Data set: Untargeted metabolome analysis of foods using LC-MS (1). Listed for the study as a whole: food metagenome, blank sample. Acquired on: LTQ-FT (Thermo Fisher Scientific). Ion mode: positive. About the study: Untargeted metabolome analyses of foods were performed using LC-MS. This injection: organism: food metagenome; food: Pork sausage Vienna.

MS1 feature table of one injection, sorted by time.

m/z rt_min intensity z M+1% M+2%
292.263 104.06 1.4e4 - - -
386.269 104.06 1.3e4 - - -
613.683 104.06 8.2e3 - - -
359.185 104.11 1.1e4 - - -
524.339 104.11 9.9e3 - - -
716.552 104.20 2.1e4 - - -
761.452 104.20 1.3e4 - - -
864.267 104.24 1.7e4 - - -
1120.609 104.24 1.1e4 - - -
695.493 104.24 9.0e3 - - -
774.565 104.24 8.0e3 - - -
865.267 104.28 1.6e4 1 78 -
672.526 104.33 2.8e4 1 34 -
1013.310 104.33 1.1e4 - - -
686.547 104.33 1.1e4 - - -
280.248 104.33 8.9e3 - - -
271.188 104.36 1.5e4 - - -
562.068 104.36 8.4e3 - - -
396.347 104.40 1.8e4 - - -
378.283 104.40 4.6e3 - - -
628.501 104.44 3.0e4 1 34 -
642.514 104.44 1.8e4 - - -
564.876 104.44 6.8e3 - - -
351.300 104.48 1.8e4 - - -
721.380 104.48 1.3e4 - - -
721.389 104.52 1.2e4 - - -
733.424 104.52 1.1e4 - - -
545.504 104.52 8.2e3 - - -
584.474 104.56 3.6e4 - - -
598.487 104.56 2.0e4 - - -
589.432 104.56 1.1e4 - - -
555.492 104.60 4.6e4 1 33 -
391.303 104.60 1.3e4 - - -
450.300 104.69 5.2e4 1 34 -
540.448 104.69 3.2e4 - - -
554.462 104.69 2.9e4 - - -
330.279 104.73 2.7e4 - - -
292.264 104.73 1.1e4 - - -
377.318 104.73 9.0e3 - - -
568.548 104.76 8.0e4 1 48 -
256.263 104.76 6.0e4 1 21 -
424.284 104.76 1.5e4 - - -
510.436 104.81 4.3e4 - - -
422.291 104.81 1.9e4 - - -
496.421 104.81 1.4e4 - - -
1013.883 104.81 1.4e4 - - -
364.322 104.81 6.1e3 - - -
1250.152 104.84 9.1e4 1 113 73
653.465 104.84 2.0e4 - - -
359.185 104.84 1.6e4 - - -
440.302 104.84 7.8e3 - - -
466.410 104.89 5.5e4 - - -
283.264 104.89 2.0e4 - - -
869.226 104.89 1.9e4 - - -
1013.312 104.89 1.7e4 - - -
281.248 104.89 8.8e3 - - -
1124.114 104.95 2.0e4 - - -
847.066 105.10 2.1e4 - - -
560.321 105.10 1.9e4 - - -
414.045 105.13 7.9e4 - - -
967.413 105.13 4.9e4 - - -
750.203 105.13 4.8e4 - - -
562.951 105.13 4.7e4 - - -
959.667 105.13 4.1e4 - - -
677.019 105.13 3.3e4 - - -
495.958 105.13 3.0e4 - - -
612.647 105.13 3.0e4 - - -
614.737 105.13 2.9e4 - - -
563.833 105.13 2.5e4 - - -
1122.356 105.13 2.5e4 - - -
747.091 105.13 2.2e4 - - -
520.715 105.13 2.0e4 - - -
396.034 105.18 8.4e4 - - -
182.985 105.18 4.6e4 - - -
964.814 105.18 2.8e4 - - -
517.715 105.18 2.8e4 - - -
675.748 105.18 2.6e4 - - -
494.813 105.18 1.7e4 - - -
324.205 105.24 2.3e4 - - -
615.794 105.24 1.7e4 - - -
294.002 105.24 1.6e4 - - -
258.886 105.24 1.1e4 - - -
592.414 105.31 4.0e4 - - -
397.191 105.31 2.1e4 - - -
257.247 105.31 1.7e4 - - -
616.413 105.52 2.1e3 - - -
848.653 105.56 8.7e3 1 55 -
673.215 105.56 3.3e3 - - -
1124.102 105.56 3.2e3 - - -
874.669 105.60 8.2e3 1 58 -
595.547 105.60 5.4e3 1 37 -
569.532 105.60 3.8e3 - - -
822.638 105.60 2.6e3 - - -
904.701 105.60 2.6e3 - - -
336.174 105.60 2.5e3 - - -
637.305 105.60 2.1e3 - - -
922.713 105.60 1.8e3 - - -
453.784 105.65 5.9e3 - - -
280.868 105.65 3.9e3 - - -
608.430 105.65 3.0e3 - - -
982.699 105.65 2.9e3 - - -
362.782 105.65 2.3e3 - - -
141.958 105.65 2.3e3 - - -
262.857 105.65 1.8e3 - - -
235.870 105.65 1.3e3 - - -
596.639 105.69 2.0e3 - - -
471.794 105.79 4.7e3 - - -
962.251 105.85 3.4e3 - - -
520.717 105.85 1.8e3 - - -
615.790 105.85 1.8e3 - - -
519.212 105.85 1.6e3 - - -
517.717 105.96 1.6e3 - - -
560.764 106.12 9.2e2 - - -
747.089 106.26 1.2e3 - - -
847.062 106.36 9.7e2 - - -
560.759 106.39 1.0e3 - - -
841.124 106.42 9.6e2 - - -
